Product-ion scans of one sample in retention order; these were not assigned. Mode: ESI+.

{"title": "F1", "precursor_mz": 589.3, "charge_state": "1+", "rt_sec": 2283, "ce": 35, "peak_list": {"545.3": 100, "571.3": 21, "544.6": 11, "507.4": 11, "503.3": 6, "341.2": 6, "527.2": 5, "543.3": 5, "547.4": 5, "529.3": 4, "441.4": 4, "375.2": 4, "558.9": 4, "557.0": 3, "425.4": 3, "353.1": 3, "533.5": 3, "574.2": 3, "561.7": 3, "381.5": 3, "469.2": 3, "331.5": 3, "377.2": 3, "575.3": 2, "502.7": 2, "462.1": 2, "289.2": 2, "421.9": 2}}

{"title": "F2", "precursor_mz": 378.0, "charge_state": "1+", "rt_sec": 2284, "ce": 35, "peak_list": {"310.0": 100}}

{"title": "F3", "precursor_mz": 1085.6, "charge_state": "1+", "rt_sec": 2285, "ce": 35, "peak_list": {"1025.5": 100, "1041.5": 79, "1067.4": 67, "508.4": 23, "999.5": 21, "538.0": 20, "965.7": 19, "924.0": 17, "519.4": 17, "1055.1": 17, "603.0": 15, "937.2": 13, "889.4": 13, "851.5": 13, "835.5": 13, "509.1": 13, "732.6": 13, "1009.6": 13, "561.4": 13, "669.2": 12, "995.3": 12, "729.2": 12, "833.2": 12, "997.2": 12, "818.5": 12, "722.3": 11, "602.4": 11, "931.3": 11}}

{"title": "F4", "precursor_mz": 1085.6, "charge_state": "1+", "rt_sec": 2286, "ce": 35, "peak_list": {"1025.6": 100, "1024.7": 64, "1067.5": 39, "923.5": 38, "939.8": 28, "1041.3": 26, "1061.8": 24, "613.2": 21, "585.8": 21, "663.1": 21, "1023.8": 21, "1038.6": 19, "423.4": 19, "837.4": 19, "669.6": 17, "848.5": 17, "748.0": 16, "762.6": 16, "997.7": 16, "813.6": 15, "922.5": 15, "599.6": 15, "1054.8": 15, "513.0": 14, "769.6": 14, "1057.6": 13, "913.8": 13, "536.3": 12}}

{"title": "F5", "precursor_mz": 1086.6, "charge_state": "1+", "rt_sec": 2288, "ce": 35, "peak_list": {"1068.4": 100, "1042.5": 95, "1025.7": 60, "957.4": 57, "972.9": 47, "1069.4": 46, "924.1": 46, "405.4": 42, "813.4": 39, "778.9": 36, "906.6": 36, "567.3": 35, "1024.5": 32, "618.2": 31, "1057.4": 31, "1056.7": 29, "416.5": 27, "582.4": 27, "608.5": 26, "1026.6": 25, "423.3": 24, "572.2": 21, "473.0": 20, "881.8": 20, "827.4": 18, "545.2": 18, "595.6": 18, "763.5": 17}}

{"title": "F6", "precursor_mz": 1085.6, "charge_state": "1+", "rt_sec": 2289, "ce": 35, "peak_list": {"1041.4": 100, "1025.6": 89, "1067.5": 30, "967.7": 26, "919.4": 23, "969.0": 23, "801.4": 22, "486.2": 22, "804.7": 21, "956.4": 21, "675.6": 21, "843.7": 21, "725.4": 20, "633.1": 18, "1012.9": 16, "1070.3": 16, "817.5": 16, "508.3": 15, "620.6": 14, "779.0": 13, "649.5": 12, "731.4": 12, "893.4": 11, "909.1": 11, "698.2": 11, "861.4": 11, "485.0": 11, "927.6": 11}}

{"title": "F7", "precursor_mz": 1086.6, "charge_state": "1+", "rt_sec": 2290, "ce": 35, "peak_list": {"1042.4": 100, "1068.4": 50, "1057.4": 44, "1025.5": 21, "861.5": 19, "1056.5": 19, "690.2": 16, "1026.5": 16, "906.7": 15, "805.4": 13, "876.1": 13, "600.4": 13, "968.6": 13, "1069.4": 13, "807.3": 13, "1050.4": 12, "1036.7": 12, "843.1": 12, "429.1": 12, "794.4": 12, "956.7": 12, "912.3": 12, "941.6": 12, "509.1": 11, "829.4": 11, "499.5": 11, "575.2": 11, "889.2": 10}}

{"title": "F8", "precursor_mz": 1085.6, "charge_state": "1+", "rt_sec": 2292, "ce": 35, "peak_list": {"1041.3": 100, "1067.4": 96, "1025.3": 47, "1070.5": 43, "599.4": 38, "627.7": 38, "1062.1": 32, "1009.7": 30, "867.5": 30, "1023.6": 29, "1055.5": 28, "983.2": 23, "923.6": 23, "791.2": 22, "765.5": 21, "644.9": 21, "893.5": 21, "741.2": 20, "495.2": 18, "1004.7": 17, "819.3": 17, "905.1": 16, "1005.5": 16, "891.5": 16, "492.4": 15, "1025.9": 15, "815.4": 14, "975.3": 13}}

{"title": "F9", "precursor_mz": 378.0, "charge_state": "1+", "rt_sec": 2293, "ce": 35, "peak_list": {"310.0": 100}}

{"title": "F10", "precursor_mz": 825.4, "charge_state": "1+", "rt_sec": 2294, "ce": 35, "peak_list": {"469.3": 100, "451.3": 99, "627.2": 80, "644.9": 29, "609.3": 20, "433.3": 15, "439.3": 13, "411.3": 13, "559.4": 6, "781.3": 6, "807.0": 5, "365.4": 4, "289.3": 4, "453.4": 4, "486.7": 3, "275.1": 3, "662.5": 3, "423.2": 3, "405.3": 3, "393.3": 3, "737.2": 2, "663.1": 2, "357.2": 2, "301.2": 2, "303.3": 2, "581.4": 2, "694.9": 2, "751.2": 2}}

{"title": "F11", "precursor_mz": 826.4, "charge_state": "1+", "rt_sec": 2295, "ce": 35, "peak_list": {"469.2": 100, "451.3": 86, "627.2": 82, "645.0": 26, "470.3": 19, "628.3": 17, "609.3": 17, "452.3": 16, "439.3": 14, "433.3": 12, "411.3": 10, "646.0": 5, "610.3": 4, "663.0": 4, "486.5": 3, "591.3": 3, "289.2": 3, "487.1": 3, "752.3": 3, "453.3": 3, "275.1": 3, "440.3": 3, "365.2": 2, "581.2": 2, "434.3": 2, "423.2": 2, "644.2": 2, "405.4": 2}}

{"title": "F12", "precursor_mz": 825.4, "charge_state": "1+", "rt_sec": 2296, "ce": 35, "peak_list": {"469.3": 100, "451.3": 91, "627.2": 86, "644.9": 22, "609.2": 15, "433.3": 13, "439.3": 13, "411.3": 10, "662.9": 4, "487.0": 4, "405.2": 4, "275.2": 4, "591.3": 4, "365.3": 3, "423.3": 3, "289.2": 2, "453.2": 2, "301.2": 2, "563.5": 2, "393.4": 2, "581.3": 2, "303.2": 1, "387.4": 1, "421.4": 1, "313.3": 1, "559.4": 1, "338.9": 1, "486.4": 1}}

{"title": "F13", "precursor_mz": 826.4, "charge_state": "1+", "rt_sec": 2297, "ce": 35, "peak_list": {"469.2": 100, "627.2": 91, "451.3": 88, "644.9": 27, "609.3": 18, "439.3": 13, "433.3": 12, "411.4": 10, "486.8": 5, "662.9": 4, "289.2": 3, "275.3": 3, "591.3": 3, "365.2": 3, "405.3": 3, "453.5": 2, "423.4": 2, "393.3": 2, "581.3": 2, "303.3": 2, "339.1": 1, "379.2": 1, "563.3": 1, "391.3": 1, "387.4": 1, "410.8": 1, "301.3": 1}}

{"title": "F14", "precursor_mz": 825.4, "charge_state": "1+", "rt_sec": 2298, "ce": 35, "peak_list": {"469.2": 100, "451.3": 92, "627.2": 82, "644.9": 23, "609.3": 16, "433.3": 14, "439.4": 13, "411.4": 9, "662.9": 4, "591.3": 4, "289.2": 3, "405.4": 3, "365.3": 3, "486.5": 3, "453.2": 3, "581.2": 2, "303.2": 2, "487.2": 2, "275.2": 2, "559.3": 2, "393.5": 2, "573.4": 2, "387.4": 2, "320.8": 2, "410.8": 2, "423.2": 1, "421.3": 1, "301.4": 1}}

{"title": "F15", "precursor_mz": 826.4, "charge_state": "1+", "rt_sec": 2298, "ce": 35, "peak_list": {"469.3": 100, "451.3": 90, "627.2": 88, "644.9": 27, "609.3": 16, "433.4": 13, "439.3": 13, "411.3": 11, "486.8": 4, "663.0": 3, "289.2": 3, "453.3": 3, "591.2": 3, "365.4": 3, "275.3": 3, "423.4": 3, "405.4": 2, "581.2": 2, "393.4": 2, "644.1": 2, "379.2": 2, "301.2": 2, "303.3": 2, "563.4": 1, "421.3": 1, "391.1": 1, "628.2": 1, "387.3": 1}}

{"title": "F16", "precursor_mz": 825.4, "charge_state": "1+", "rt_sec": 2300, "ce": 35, "peak_list": {"469.2": 100, "451.3": 98, "627.2": 88, "645.0": 22, "609.4": 20, "433.4": 14, "439.2": 14, "411.3": 12, "487.0": 4, "662.8": 4, "644.3": 3, "275.1": 3, "591.3": 3, "365.3": 3, "453.3": 3, "405.3": 3, "289.2": 3, "581.3": 2, "393.3": 2, "379.3": 2, "301.3": 2, "421.4": 2, "387.4": 2, "423.4": 2, "559.4": 2, "339.0": 2, "563.4": 1, "320.8": 1}}

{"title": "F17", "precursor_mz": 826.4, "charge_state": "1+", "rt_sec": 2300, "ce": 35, "peak_list": {"469.2": 100, "451.3": 91, "627.2": 81, "644.9": 27, "470.3": 21, "452.3": 21, "628.2": 18, "609.3": 15, "439.3": 14, "433.3": 13, "411.2": 11, "610.3": 5, "662.9": 4, "646.0": 4, "275.3": 3, "440.3": 3, "752.3": 3, "289.3": 3, "434.4": 3, "405.4": 3, "412.4": 3, "591.3": 3, "453.4": 2, "487.3": 2, "486.5": 2, "559.3": 2, "423.3": 2, "365.4": 2}}

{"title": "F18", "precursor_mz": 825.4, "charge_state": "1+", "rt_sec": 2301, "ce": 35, "peak_list": {"469.2": 100, "451.3": 88, "627.2": 79, "609.2": 19, "645.0": 19, "439.3": 14, "433.3": 13, "411.3": 12, "487.1": 4, "591.3": 4, "663.0": 3, "275.3": 3, "559.3": 3, "289.2": 2, "423.4": 2, "405.4": 2, "453.3": 2, "581.3": 2, "365.3": 2, "486.3": 2, "644.2": 2, "387.3": 2, "303.2": 2, "393.3": 2, "806.7": 2, "301.2": 2, "357.2": 1, "339.0": 1}}

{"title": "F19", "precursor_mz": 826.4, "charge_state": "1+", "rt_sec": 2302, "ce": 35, "peak_list": {"469.2": 100, "451.3": 88, "627.2": 86, "645.0": 22, "609.3": 18, "439.3": 14, "411.3": 12, "433.3": 11, "662.9": 3, "365.3": 3, "289.2": 3, "487.0": 3, "275.2": 3, "470.3": 3, "559.3": 3, "591.4": 3, "752.4": 3, "452.3": 3, "644.2": 3, "405.3": 3, "423.3": 2, "453.3": 2, "751.6": 2, "303.2": 2, "581.3": 2, "628.2": 2, "338.9": 2, "781.3": 2}}

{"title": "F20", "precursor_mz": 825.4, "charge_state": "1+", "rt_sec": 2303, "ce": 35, "peak_list": {"469.2": 100, "451.3": 90, "627.2": 84, "644.9": 22, "609.3": 17, "439.3": 16, "433.3": 15, "411.3": 12, "289.2": 5, "559.2": 4, "486.9": 3, "591.2": 3, "581.4": 3, "365.2": 3, "781.4": 3, "275.2": 3, "405.2": 2, "453.3": 2, "303.2": 2, "663.0": 2, "393.3": 2, "339.1": 2, "301.2": 2, "807.3": 2, "423.3": 2, "644.1": 2, "563.4": 2, "387.5": 2}}

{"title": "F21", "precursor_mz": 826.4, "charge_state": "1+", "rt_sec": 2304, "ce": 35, "peak_list": {"469.2": 100, "451.3": 86, "627.2": 84, "752.3": 23, "470.3": 22, "628.3": 17, "609.2": 16, "439.3": 16, "433.3": 16, "644.7": 16, "695.9": 13, "559.3": 12, "452.3": 11, "808.5": 10, "781.3": 10, "411.3": 9, "751.3": 8, "782.4": 7, "645.4": 7, "695.0": 7, "560.4": 6, "807.4": 6, "610.2": 6, "682.1": 5, "753.0": 5, "738.3": 5, "804.0": 4, "803.2": 4}}

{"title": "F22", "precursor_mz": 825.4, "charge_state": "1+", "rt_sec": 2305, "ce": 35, "peak_list": {"469.2": 100, "451.3": 89, "627.3": 80, "645.1": 18, "609.3": 18, "439.3": 15, "559.3": 15, "433.4": 13, "411.3": 11, "781.4": 7, "807.1": 6, "644.4": 5, "626.6": 5, "486.7": 5, "750.7": 5, "289.2": 4, "751.5": 4, "365.2": 4, "581.3": 3, "663.0": 3, "591.2": 3, "793.2": 3, "780.6": 3, "694.9": 3, "423.3": 2, "405.3": 2, "393.3": 2, "303.2": 2}}

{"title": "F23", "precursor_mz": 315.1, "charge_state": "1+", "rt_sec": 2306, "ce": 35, "peak_list": {"300.1": 100, "283.1": 22, "301.1": 9, "255.1": 8, "167.0": 5, "259.1": 4, "287.3": 3, "284.1": 2, "175.1": 2}}

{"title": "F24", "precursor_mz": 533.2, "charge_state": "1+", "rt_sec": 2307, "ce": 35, "peak_list": {"285.1": 100, "371.1": 19, "315.2": 3}}

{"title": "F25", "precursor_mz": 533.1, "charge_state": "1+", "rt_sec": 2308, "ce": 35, "peak_list": {"285.1": 100, "371.1": 20, "315.1": 3}}

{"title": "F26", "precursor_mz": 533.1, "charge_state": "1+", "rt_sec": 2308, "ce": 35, "peak_list": {"285.1": 100, "371.1": 16, "315.2": 2}}

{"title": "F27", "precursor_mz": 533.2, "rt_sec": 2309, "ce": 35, "peak_list": {"285.1": 100, "371.1": 15, "315.1": 2}}

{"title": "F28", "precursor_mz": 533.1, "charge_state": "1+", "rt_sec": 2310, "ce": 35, "peak_list": {"285.1": 100, "371.1": 11, "315.1": 1}}

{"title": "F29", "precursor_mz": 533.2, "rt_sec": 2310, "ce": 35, "peak_list": {"285.1": 100, "371.1": 11, "315.2": 2}}

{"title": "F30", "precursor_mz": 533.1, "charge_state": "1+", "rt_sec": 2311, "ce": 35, "peak_list": {"285.1": 100, "371.1": 8, "315.1": 1}}

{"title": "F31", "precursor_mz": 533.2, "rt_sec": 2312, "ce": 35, "peak_list": {"285.1": 100, "371.1": 9, "315.1": 1}}

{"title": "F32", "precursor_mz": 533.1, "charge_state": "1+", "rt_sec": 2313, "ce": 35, "peak_list": {"285.1": 100, "371.2": 7, "315.1": 1}}

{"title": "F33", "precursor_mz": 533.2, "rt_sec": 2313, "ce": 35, "peak_list": {"285.1": 100, "371.1": 7}}

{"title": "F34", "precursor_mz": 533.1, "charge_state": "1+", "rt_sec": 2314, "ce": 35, "peak_list": {"285.1": 100, "371.1": 6}}

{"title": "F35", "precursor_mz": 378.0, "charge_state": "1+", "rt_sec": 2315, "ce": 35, "peak_list": {"310.0": 100}}

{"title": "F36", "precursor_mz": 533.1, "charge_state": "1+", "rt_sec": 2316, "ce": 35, "peak_list": {"285.1": 100, "371.1": 5}}

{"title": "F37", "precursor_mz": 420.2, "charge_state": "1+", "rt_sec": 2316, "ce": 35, "peak_list": {"137.1": 100, "284.0": 99, "248.9": 94, "231.1": 31, "154.2": 12, "127.0": 10, "230.5": 7, "349.2": 7, "367.2": 7, "385.2": 5, "266.1": 4, "145.0": 4, "153.6": 4, "263.3": 2, "245.2": 2, "323.3": 2, "213.1": 2, "247.2": 2, "303.1": 1, "195.2": 1, "401.7": 1, "221.3": 1, "402.4": 1, "227.1": 1, "384.6": 1}}

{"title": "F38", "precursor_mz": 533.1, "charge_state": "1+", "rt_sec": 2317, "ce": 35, "peak_list": {"285.1": 100, "371.1": 5}}

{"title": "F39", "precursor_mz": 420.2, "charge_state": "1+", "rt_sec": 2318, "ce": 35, "peak_list": {"284.0": 100, "137.2": 97, "249.1": 64, "230.9": 38, "248.5": 24, "154.0": 13, "127.0": 10, "349.2": 7, "385.1": 6, "367.2": 6, "245.2": 4, "266.0": 4, "145.1": 4, "263.3": 2, "213.1": 2, "402.2": 2, "323.2": 2, "227.1": 1, "183.0": 1, "177.1": 1}}

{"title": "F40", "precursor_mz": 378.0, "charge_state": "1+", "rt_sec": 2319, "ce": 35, "peak_list": {"309.9": 100}}

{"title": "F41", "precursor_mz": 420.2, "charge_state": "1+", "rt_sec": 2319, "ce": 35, "peak_list": {"284.0": 100, "137.1": 96, "249.0": 80, "231.0": 32, "248.4": 19, "154.1": 12, "367.1": 8, "127.0": 8, "349.2": 7, "385.2": 5, "266.1": 5, "263.2": 5, "145.1": 4, "245.2": 4, "230.3": 4, "402.1": 2, "213.1": 2, "323.1": 2, "331.2": 1, "200.9": 1, "153.3": 1, "159.2": 1, "227.2": 1}}

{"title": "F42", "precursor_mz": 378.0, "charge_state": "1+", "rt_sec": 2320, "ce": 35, "peak_list": {"310.0": 100}}

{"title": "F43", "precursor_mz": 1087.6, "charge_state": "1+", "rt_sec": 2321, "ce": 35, "peak_list": {"679.2": 100, "1043.6": 97, "862.3": 90, "1069.5": 83, "1057.5": 62, "649.3": 51, "708.9": 47, "863.4": 43, "1041.6": 40, "665.2": 39, "999.4": 39, "953.3": 35, "821.4": 32, "457.2": 30, "731.5": 26, "1056.9": 26, "1055.5": 25, "815.9": 25, "885.4": 24, "895.3": 22, "647.4": 22, "867.5": 21, "860.9": 21, "635.2": 20, "1039.6": 18, "925.3": 18, "471.2": 17, "551.5": 17}}

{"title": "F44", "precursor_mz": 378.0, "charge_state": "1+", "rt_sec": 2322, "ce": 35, "peak_list": {"310.0": 100}}

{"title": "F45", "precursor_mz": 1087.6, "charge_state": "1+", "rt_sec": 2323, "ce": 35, "peak_list": {"679.3": 100, "1069.4": 81, "1043.4": 70, "862.3": 60, "649.4": 31, "863.3": 25, "1041.5": 20, "1057.2": 20, "627.4": 19, "1001.4": 19, "665.3": 16, "1051.2": 15, "867.5": 14, "885.5": 13, "651.2": 13, "1013.3": 12, "1058.2": 11, "759.2": 11, "925.7": 11, "635.0": 11, "956.2": 11, "1070.0": 11, "847.0": 10, "1025.4": 10, "743.2": 9, "647.4": 9, "709.4": 9, "981.4": 8}}

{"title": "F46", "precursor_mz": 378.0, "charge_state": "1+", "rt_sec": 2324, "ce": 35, "peak_list": {"310.0": 100}}

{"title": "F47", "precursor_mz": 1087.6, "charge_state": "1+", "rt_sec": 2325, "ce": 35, "peak_list": {"679.2": 100, "862.3": 54, "1043.5": 41, "1069.6": 40, "1057.3": 36, "863.3": 29, "665.4": 27, "647.4": 21, "1041.2": 18, "427.4": 17, "839.5": 16, "831.9": 16, "709.4": 15, "939.6": 13, "649.4": 12, "935.9": 12, "1039.9": 11, "889.9": 11, "1029.5": 10, "911.5": 10, "843.5": 9, "710.3": 9, "1011.6": 8, "983.9": 8, "713.2": 8, "729.3": 8, "999.4": 8, "651.4": 7}}

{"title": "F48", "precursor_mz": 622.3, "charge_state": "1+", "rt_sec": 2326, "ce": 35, "peak_list": {"339.2": 100, "411.2": 88, "459.1": 72, "589.8": 57, "587.3": 55, "562.3": 54, "379.2": 53, "357.1": 53, "603.3": 42, "605.5": 40, "592.3": 39, "604.4": 38, "561.1": 38, "590.9": 33, "594.2": 31, "598.3": 29, "331.5": 28, "410.5": 26, "460.4": 22, "606.9": 22, "573.1": 21, "577.5": 20, "413.4": 20, "593.3": 18, "514.4": 17, "538.3": 17, "221.1": 16, "390.6": 15}}

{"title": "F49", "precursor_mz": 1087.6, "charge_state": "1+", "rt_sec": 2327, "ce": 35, "peak_list": {"679.3": 100, "1069.5": 84, "1043.6": 78, "1057.3": 61, "861.8": 55, "862.5": 53, "863.3": 34, "649.3": 31, "651.3": 29, "665.5": 27, "677.4": 27, "709.5": 25, "671.1": 22, "1059.7": 22, "1068.2": 19, "925.5": 19, "1053.8": 17, "647.3": 15, "883.2": 15, "1041.2": 14, "628.2": 14, "731.1": 14, "732.0": 12, "1027.3": 12, "795.3": 12, "839.3": 12, "639.3": 11, "1055.3": 10}}

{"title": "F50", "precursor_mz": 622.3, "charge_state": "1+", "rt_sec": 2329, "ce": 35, "peak_list": {"411.3": 100, "357.0": 83, "603.5": 76, "578.3": 50, "580.3": 41, "604.4": 38, "590.3": 32, "562.4": 31, "535.5": 30, "458.5": 28, "587.4": 27, "561.6": 27, "505.8": 26, "563.3": 23, "526.3": 23, "575.8": 23, "339.1": 22, "392.3": 22, "379.3": 20, "440.5": 19, "550.0": 18, "579.1": 18, "222.3": 18, "542.3": 17, "418.2": 16, "608.4": 16, "501.6": 14, "410.1": 14}}

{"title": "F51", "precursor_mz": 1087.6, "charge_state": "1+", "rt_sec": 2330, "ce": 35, "peak_list": {"679.4": 100, "1069.5": 88, "1043.4": 84, "862.2": 54, "665.2": 34, "863.3": 32, "427.2": 32, "709.6": 30, "649.3": 24, "833.6": 22, "1025.6": 21, "1057.5": 21, "1001.4": 20, "711.5": 16, "471.3": 14, "651.2": 14, "837.8": 14, "871.9": 14, "840.9": 14, "737.4": 13, "969.6": 13, "1008.1": 13, "907.3": 13, "401.1": 13, "635.1": 12, "790.3": 12, "1070.2": 12, "463.3": 12}}

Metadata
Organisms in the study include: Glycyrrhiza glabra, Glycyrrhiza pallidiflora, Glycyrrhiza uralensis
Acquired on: LTQ-FT (Thermo Fisher Scientific)
Sample: organism: Glycyrrhiza pallidiflora; isolate: KDRI2022_SE34_GP0001; tissue: leaf
Study: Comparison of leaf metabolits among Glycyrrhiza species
